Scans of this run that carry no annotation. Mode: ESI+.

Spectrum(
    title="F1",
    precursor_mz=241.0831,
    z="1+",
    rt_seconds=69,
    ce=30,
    mzs=[181.026,212.845],
    intensities=[100.0,10.0]
)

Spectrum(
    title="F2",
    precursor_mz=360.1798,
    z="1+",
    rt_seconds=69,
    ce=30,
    mzs=[77.955,82.001,93.123,103.874,163.075,222.750],
    intensities=[12.1,11.1,12.3,11.3,100.0,11.7]
)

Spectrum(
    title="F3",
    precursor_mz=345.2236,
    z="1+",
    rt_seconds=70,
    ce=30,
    mzs=[55.964,72.960,125.885,186.092,213.165,223.971,285.167,323.888,345.225],
    intensities=[2.4,2.4,2.4,2.6,16.2,2.5,3.1,2.7,100.0]
)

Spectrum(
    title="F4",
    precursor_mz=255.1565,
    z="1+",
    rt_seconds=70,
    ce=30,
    mzs=[99.080,107.086,109.102,111.080,121.966,123.964,128.865,149.132,187.902,191.179,195.137,201.164,237.184,255.156],
    intensities=[9.3,9.5,9.4,8.8,14.9,13.6,11.8,10.6,14.5,10.6,9.4,8.9,9.7,100.0]
)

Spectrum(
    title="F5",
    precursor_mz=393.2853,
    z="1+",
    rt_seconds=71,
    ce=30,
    mzs=[212.944,298.127,331.997,376.259],
    intensities=[40.5,6.5,6.3,100.0]
)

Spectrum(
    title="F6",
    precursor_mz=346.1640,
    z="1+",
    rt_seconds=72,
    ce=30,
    mzs=[55.000,198.806,200.143,264.173],
    intensities=[100.0,87.4,96.4,94.8]
)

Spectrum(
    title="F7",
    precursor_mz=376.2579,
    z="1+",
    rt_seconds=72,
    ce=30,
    mzs=[80.967,193.038,250.798,260.852,293.185,302.185,358.250,376.259],
    intensities=[2.7,2.9,2.4,2.9,8.0,8.4,3.0,100.0]
)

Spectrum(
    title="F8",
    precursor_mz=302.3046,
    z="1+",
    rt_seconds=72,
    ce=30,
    mzs=[226.740,249.184,261.109,302.304],
    intensities=[4.4,4.4,33.1,100.0]
)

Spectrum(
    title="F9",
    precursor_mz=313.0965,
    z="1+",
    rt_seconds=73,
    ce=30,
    mzs=[210.251,313.096],
    intensities=[4.8,100.0]
)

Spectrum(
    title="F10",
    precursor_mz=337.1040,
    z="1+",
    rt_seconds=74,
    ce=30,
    mzs=[87.081,96.019,143.838,213.261,213.271,337.104],
    intensities=[1.8,2.0,2.0,2.2,11.7,100.0]
)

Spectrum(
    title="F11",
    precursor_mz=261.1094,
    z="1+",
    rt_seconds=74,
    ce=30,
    mzs=[51.005,51.991,53.030,173.080,212.995,213.008,261.109],
    intensities=[1.8,1.9,2.2,2.6,7.9,6.2,100.0]
)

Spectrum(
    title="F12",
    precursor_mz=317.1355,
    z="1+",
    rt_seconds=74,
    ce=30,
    mzs=[54.033,172.199,211.184,211.196,269.283,284.216,304.239,317.136],
    intensities=[7.5,8.9,48.8,37.6,8.7,7.9,8.7,100.0]
)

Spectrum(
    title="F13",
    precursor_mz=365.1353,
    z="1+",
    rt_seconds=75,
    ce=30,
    mzs=[59.900,105.962,210.796,210.808,211.118,335.778,365.135],
    intensities=[7.3,8.9,20.6,100.0,7.3,9.8,79.5]
)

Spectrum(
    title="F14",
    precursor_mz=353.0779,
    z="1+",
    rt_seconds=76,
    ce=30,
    mzs=[52.920,69.910,106.048,107.857,111.942,120.082,133.929,207.022,208.196,211.774,211.795,221.127,267.873,280.157],
    intensities=[21.9,23.7,26.5,23.8,26.7,26.3,28.8,27.0,30.8,100.0,22.9,28.4,26.8,27.8]
)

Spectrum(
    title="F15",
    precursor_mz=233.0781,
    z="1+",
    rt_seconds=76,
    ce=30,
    mzs=[149.814,161.834,193.998,219.233,222.111,233.078],
    intensities=[22.3,20.5,20.0,20.2,22.1,100.0]
)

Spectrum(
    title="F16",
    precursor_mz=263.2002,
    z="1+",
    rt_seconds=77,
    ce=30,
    mzs=[102.071,109.101,123.967,206.209,213.175,213.210,213.228,213.248,244.057,245.189,263.200],
    intensities=[40.6,44.6,38.6,40.0,52.8,61.0,50.9,46.0,41.7,56.2,100.0]
)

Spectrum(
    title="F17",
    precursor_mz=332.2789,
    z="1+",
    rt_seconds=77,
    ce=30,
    mzs=[105.034,149.059],
    intensities=[4.4,100.0]
)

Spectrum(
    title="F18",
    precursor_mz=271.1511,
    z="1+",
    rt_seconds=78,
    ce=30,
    mzs=[51.998,72.045,85.903,112.874,189.102,211.111,229.105,253.158,271.151],
    intensities=[9.8,19.6,9.8,9.0,12.7,17.3,13.2,27.7,100.0]
)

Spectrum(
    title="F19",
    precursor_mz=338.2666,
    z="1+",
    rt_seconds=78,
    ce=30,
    mzs=[51.007,57.070,59.050,64.059,65.026,70.077,128.080,156.190,204.790,211.949,211.970,299.754,338.266],
    intensities=[23.9,21.8,50.3,24.6,25.4,28.7,26.3,26.9,27.6,55.4,48.6,34.5,100.0]
)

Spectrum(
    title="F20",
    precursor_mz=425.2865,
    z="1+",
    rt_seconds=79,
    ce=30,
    mzs=[89.060,213.110,213.130,213.143,233.231,325.196,356.218,365.192,425.286],
    intensities=[21.6,13.9,70.1,11.5,11.5,12.5,13.6,20.0,100.0]
)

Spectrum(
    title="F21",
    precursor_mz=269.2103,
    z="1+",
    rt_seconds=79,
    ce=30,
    mzs=[60.077,79.934,81.070,91.015,98.131,116.946,119.883,128.865,159.001,159.971,173.166,187.901],
    intensities=[44.9,57.4,60.9,62.0,51.0,64.9,58.8,66.9,53.9,54.1,55.3,100.0]
)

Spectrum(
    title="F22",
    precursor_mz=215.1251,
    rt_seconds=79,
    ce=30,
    mzs=[70.910,70.969,103.117,109.101,116.995,142.043,215.125],
    intensities=[8.0,7.2,7.8,8.7,8.0,8.9,100.0]
)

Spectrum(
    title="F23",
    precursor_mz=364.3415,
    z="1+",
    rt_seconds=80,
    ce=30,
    mzs=[89.060,91.989,151.096,208.877,241.050],
    intensities=[100.0,54.5,79.4,45.1,46.5]
)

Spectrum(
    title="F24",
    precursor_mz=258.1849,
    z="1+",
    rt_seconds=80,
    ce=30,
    mzs=[64.060,64.979,65.995,128.827,155.141,174.191,198.221,258.184],
    intensities=[7.5,6.8,6.4,7.4,6.9,8.4,12.6,100.0]
)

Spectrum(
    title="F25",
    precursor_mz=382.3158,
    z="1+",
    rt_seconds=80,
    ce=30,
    mzs=[59.050,191.919,211.908,215.063,225.149,281.699,356.990,382.311],
    intensities=[56.7,12.6,100.0,13.5,12.3,14.0,15.1,14.0]
)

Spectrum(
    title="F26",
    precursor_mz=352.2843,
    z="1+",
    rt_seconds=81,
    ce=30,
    mzs=[71.937,119.003,130.079,156.916,211.769,211.788,220.111,246.772],
    intensities=[49.1,61.5,53.3,62.9,72.7,100.0,61.4,55.2]
)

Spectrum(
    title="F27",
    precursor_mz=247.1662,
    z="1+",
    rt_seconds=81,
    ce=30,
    mzs=[59.077,112.934,124.087,225.846],
    intensities=[6.8,7.4,100.0,6.7]
)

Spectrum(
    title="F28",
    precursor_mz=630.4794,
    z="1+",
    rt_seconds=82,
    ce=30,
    mzs=[59.050,61.923,131.003,268.158,408.299,540.067],
    intensities=[100.0,22.3,25.5,28.3,27.3,31.3]
)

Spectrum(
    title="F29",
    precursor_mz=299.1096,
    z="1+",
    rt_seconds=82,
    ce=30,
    mzs=[69.035,86.920,93.995,148.826,212.115,212.127,299.110],
    intensities=[11.9,12.4,13.8,11.5,100.0,33.0,37.4]
)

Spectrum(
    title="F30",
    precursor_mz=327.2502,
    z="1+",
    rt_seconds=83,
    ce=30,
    mzs=[79.906,89.060,89.868,108.147,109.881,120.950,133.086,184.094,212.101,212.115,212.122,251.115,327.249],
    intensities=[14.5,46.2,14.2,16.4,14.6,17.1,21.8,14.2,21.9,18.2,22.0,15.1,100.0]
)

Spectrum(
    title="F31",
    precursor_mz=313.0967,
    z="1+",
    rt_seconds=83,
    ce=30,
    mzs=[80.001,110.029,146.918,211.890,211.903,214.117,297.734,313.096],
    intensities=[4.5,4.3,4.8,36.5,9.5,4.9,6.2,100.0]
)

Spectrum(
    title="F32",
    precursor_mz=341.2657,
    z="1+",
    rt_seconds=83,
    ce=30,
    mzs=[87.073,93.924,142.108,159.182,181.041,211.750,211.763,266.873,299.061,303.969,341.265],
    intensities=[14.7,14.9,15.8,16.9,19.9,100.0,58.7,20.6,28.6,19.7,63.0]
)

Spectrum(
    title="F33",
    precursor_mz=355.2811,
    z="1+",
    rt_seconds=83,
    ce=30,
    mzs=[73.047,91.058,99.061,159.973,167.819,211.753,280.269,355.281],
    intensities=[27.0,38.6,22.0,26.5,21.7,43.5,25.6,100.0]
)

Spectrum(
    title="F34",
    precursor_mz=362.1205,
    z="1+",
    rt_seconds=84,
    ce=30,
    mzs=[68.087,105.941,134.111,193.937,210.144,210.157,309.920,330.221,333.324,334.694],
    intensities=[8.0,7.2,8.1,8.2,28.9,100.0,7.8,8.6,8.4,8.6]
)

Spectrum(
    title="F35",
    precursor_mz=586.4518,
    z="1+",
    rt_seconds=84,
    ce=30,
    mzs=[59.050,133.086,213.778,213.787,213.799,239.226,266.258,313.951,417.033,433.295,449.273,491.560],
    intensities=[64.7,54.3,32.1,79.8,100.0,28.1,30.2,32.5,31.0,33.8,33.2,33.3]
)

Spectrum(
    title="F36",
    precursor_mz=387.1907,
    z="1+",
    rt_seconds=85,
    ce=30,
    mzs=[101.940,133.066,265.772,271.315],
    intensities=[100.0,89.6,98.1,91.5]
)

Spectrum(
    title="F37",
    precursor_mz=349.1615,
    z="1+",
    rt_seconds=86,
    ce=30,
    mzs=[89.060,128.081,149.032,165.805,211.804,211.822,211.840,211.847,220.946,227.125,349.162],
    intensities=[27.5,22.8,22.9,18.9,24.6,63.4,39.9,25.4,20.7,73.8,100.0]
)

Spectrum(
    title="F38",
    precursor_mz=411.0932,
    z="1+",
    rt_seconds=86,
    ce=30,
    mzs=[53.031,64.011,99.113,211.145,211.161,211.182,215.966,285.925,315.766,375.160],
    intensities=[22.9,23.2,19.1,19.8,100.0,29.2,20.0,25.4,21.2,22.3]
)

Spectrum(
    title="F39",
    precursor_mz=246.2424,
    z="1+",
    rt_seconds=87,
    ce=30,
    mzs=[98.976,102.033,139.185,141.918,156.001,211.988,246.242],
    intensities=[3.7,3.5,3.8,4.2,3.7,37.9,100.0]
)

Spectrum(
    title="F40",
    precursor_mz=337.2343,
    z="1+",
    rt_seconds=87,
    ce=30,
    mzs=[185.032,266.101,337.234],
    intensities=[23.6,25.1,100.0]
)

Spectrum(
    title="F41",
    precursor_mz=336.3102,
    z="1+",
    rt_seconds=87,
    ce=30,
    mzs=[76.990,89.060,119.879,121.964,130.175,151.096,276.190],
    intensities=[35.7,100.0,38.5,40.9,48.5,61.5,44.4]
)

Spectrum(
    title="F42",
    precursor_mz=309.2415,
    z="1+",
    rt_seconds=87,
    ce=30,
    mzs=[54.710,55.492,56.286,86.697,212.380,212.400,214.298,214.308,214.318,253.278,302.551],
    intensities=[37.1,27.9,31.4,30.8,100.0,57.7,59.0,93.5,34.4,36.5,46.4]
)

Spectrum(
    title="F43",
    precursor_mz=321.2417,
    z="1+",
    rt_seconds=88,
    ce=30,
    mzs=[63.014,97.097,237.105,248.757,259.996,277.713],
    intensities=[80.2,76.8,100.0,76.2,73.8,80.8]
)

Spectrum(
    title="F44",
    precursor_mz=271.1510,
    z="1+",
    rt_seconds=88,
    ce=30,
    mzs=[50.936,77.992,152.074,213.786,213.799,229.105,253.158,271.151],
    intensities=[12.9,14.1,13.7,46.1,47.1,18.8,27.3,100.0]
)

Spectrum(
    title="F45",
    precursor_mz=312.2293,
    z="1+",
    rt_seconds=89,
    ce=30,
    mzs=[71.436,81.869,98.984,105.622,132.386,144.342,160.387,210.704,210.717,219.684,230.507,279.700,302.549,302.567],
    intensities=[13.1,13.1,48.5,13.2,14.5,15.7,13.5,79.6,100.0,17.9,13.7,20.4,29.1,24.2]
)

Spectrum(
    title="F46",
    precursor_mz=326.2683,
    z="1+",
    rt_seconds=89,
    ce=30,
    mzs=[61.789,63.442,65.529,69.847,73.727,77.252,82.181,101.234,105.916,208.333,211.477,241.341,267.511,302.566],
    intensities=[9.2,10.0,9.9,8.9,8.9,11.5,9.4,11.1,9.8,10.2,100.0,11.7,11.1,27.4]
)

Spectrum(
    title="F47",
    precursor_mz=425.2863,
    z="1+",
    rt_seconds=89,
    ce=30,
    mzs=[62.058,90.977,181.226,199.974,413.909,425.286],
    intensities=[10.9,15.4,11.7,12.0,12.5,100.0]
)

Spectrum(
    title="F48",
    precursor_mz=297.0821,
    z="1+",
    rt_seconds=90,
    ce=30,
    mzs=[70.884,92.983,100.076,109.101,125.834,240.954,267.960],
    intensities=[72.0,80.0,100.0,61.3,66.7,67.1,70.4]
)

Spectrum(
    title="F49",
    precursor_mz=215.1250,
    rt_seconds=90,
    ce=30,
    mzs=[72.039,77.981,83.949,139.183,215.125],
    intensities=[6.9,6.9,6.5,6.9,100.0]
)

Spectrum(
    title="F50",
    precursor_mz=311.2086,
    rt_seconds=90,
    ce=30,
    mzs=[61.636,105.914,110.315,112.044,133.497,155.275,212.344,212.361,214.303,214.313,262.271,287.613,298.527,302.551],
    intensities=[26.4,27.9,28.6,28.2,27.0,29.2,100.0,31.8,61.2,60.1,27.6,28.3,27.9,34.8]
)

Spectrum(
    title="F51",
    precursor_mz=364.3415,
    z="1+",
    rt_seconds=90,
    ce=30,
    mzs=[89.060,151.096,213.866,213.878,230.177,237.085],
    intensities=[61.2,53.5,100.0,97.6,32.5,37.9]
)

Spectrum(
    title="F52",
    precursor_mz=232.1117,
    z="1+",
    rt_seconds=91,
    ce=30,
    mzs=[51.059,68.915,120.062,214.071,214.084,232.111],
    intensities=[4.6,4.5,5.2,8.9,20.2,100.0]
)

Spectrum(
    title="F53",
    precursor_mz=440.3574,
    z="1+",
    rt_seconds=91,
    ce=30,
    mzs=[59.050,152.842,157.041,294.229,427.072],
    intensities=[100.0,43.4,36.4,36.5,40.1]
)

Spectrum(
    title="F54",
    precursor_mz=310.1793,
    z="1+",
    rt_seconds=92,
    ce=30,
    mzs=[64.062,130.978,135.894,149.023,151.019,200.087,228.102,254.253,310.179],
    intensities=[12.8,12.3,12.1,19.0,13.6,11.4,29.3,11.7,100.0]
)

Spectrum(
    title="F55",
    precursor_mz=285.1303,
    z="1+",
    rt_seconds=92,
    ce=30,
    mzs=[70.043,97.076,189.102,208.017,212.790,212.808,240.232,243.083,269.196,285.130],
    intensities=[29.3,43.8,62.5,32.5,100.0,34.1,68.6,67.8,32.4,64.9]
)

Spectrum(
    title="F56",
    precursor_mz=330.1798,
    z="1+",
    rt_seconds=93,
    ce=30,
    mzs=[77.041,135.842,172.861,281.350,289.153,296.259],
    intensities=[36.9,40.7,36.0,42.8,100.0,38.3]
)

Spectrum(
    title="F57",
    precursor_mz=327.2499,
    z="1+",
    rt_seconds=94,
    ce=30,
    mzs=[89.060,106.110,128.953,197.843,211.030,211.043,233.258,280.809,327.250],
    intensities=[35.5,13.1,14.2,14.4,40.8,100.0,14.9,14.2,88.3]
)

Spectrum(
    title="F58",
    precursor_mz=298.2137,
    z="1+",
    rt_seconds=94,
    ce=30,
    mzs=[67.051,98.984,112.901,155.047,181.028,207.203,214.098,226.096,232.977],
    intensities=[15.9,100.0,19.3,20.6,20.1,18.6,20.1,17.4,17.6]
)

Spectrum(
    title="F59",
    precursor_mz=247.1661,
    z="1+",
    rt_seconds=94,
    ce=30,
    mzs=[124.087,145.987,162.204,212.011],
    intensities=[100.0,6.3,6.8,60.2]
)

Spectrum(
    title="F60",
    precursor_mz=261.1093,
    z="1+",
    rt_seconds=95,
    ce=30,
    mzs=[141.953,211.974,211.987,261.109],
    intensities=[3.3,9.1,24.3,100.0]
)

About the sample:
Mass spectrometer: Thermo Q Exactive HF-X Orbitrap
Method: reversed phase C30, polarity switching
Run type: pooled QC
This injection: material: Blood (plasma); sec fraction: QC Pool; chromatography: Reversed phase; Thermo Accucore C30 (150 x 2.1 mm, 2.6 µm); sample source: Plasma VLDL Fraction
Study: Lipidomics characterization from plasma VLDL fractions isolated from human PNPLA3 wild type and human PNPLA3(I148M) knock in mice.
